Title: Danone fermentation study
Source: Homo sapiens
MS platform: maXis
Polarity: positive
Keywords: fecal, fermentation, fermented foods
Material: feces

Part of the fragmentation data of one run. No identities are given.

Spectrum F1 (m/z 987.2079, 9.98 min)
strong (>30%): 987.2105
medium (5-30%): 87.0441 186.1249 337.1073 621.4282 679.4692 965.6622 966.1512 984.7083 985.2410

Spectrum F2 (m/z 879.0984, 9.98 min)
strong (>30%): 876.1190 879.0994
medium (5-30%): 99.0768 855.5922 856.0894 875.0959 876.6257 877.1131
weak (<5%): 81.0314 337.0999

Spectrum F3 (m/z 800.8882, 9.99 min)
strong (>30%): 800.8890
medium (5-30%): 87.0437 120.9671 312.2353 337.1064 394.7680 495.3417 735.4346 797.5424 798.5768

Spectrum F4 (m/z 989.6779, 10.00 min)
strong (>30%): 989.6797
medium (5-30%): 87.0439 986.1884 986.6826 987.2005 987.7043
weak (<5%): 81.0308 737.4995 853.5832 965.6550

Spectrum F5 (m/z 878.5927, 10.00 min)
strong (>30%): 876.6239 878.5999
medium (5-30%): 157.1207 855.5894 856.0920 856.5838 874.0902 874.1457 874.6157 876.1264

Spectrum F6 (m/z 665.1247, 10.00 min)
strong (>30%): 81.0295 87.0428 99.0802 117.0893 244.1675 267.1787 409.2643 438.2923 505.3362 663.4677

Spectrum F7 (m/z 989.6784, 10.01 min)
strong (>30%): 989.6853
medium (5-30%): 87.0441 986.1792 986.6913 987.1982 987.7144
weak (<5%): 175.1320 965.6556 966.1670 966.6555

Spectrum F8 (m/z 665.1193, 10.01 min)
strong (>30%): 81.0312 87.0440 117.0896 175.1321 244.1656 305.8753 409.2666 505.3350 563.3848 663.4580

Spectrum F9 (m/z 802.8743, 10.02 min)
strong (>30%): 800.5453 800.8822 802.8783
medium (5-30%): 87.0446 226.9530 586.4136 799.2310 799.8981 801.2130 801.2494

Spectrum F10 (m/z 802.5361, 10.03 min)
strong (>30%): 800.8879 802.5417
medium (5-30%): 99.0814 337.1059 341.2022 403.2717 427.7881 796.5605 799.2584 800.5505

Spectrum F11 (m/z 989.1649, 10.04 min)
strong (>30%): 986.6896 989.1630
medium (5-30%): 87.0440 966.1619 986.1828 987.1998
weak (<5%): 117.0885 233.1720 244.1691 965.6610

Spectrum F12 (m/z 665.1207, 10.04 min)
strong (>30%): 81.0311 87.0435 117.0902 175.1299 247.8339 267.1777 467.8138 621.4225 663.4698 665.1300
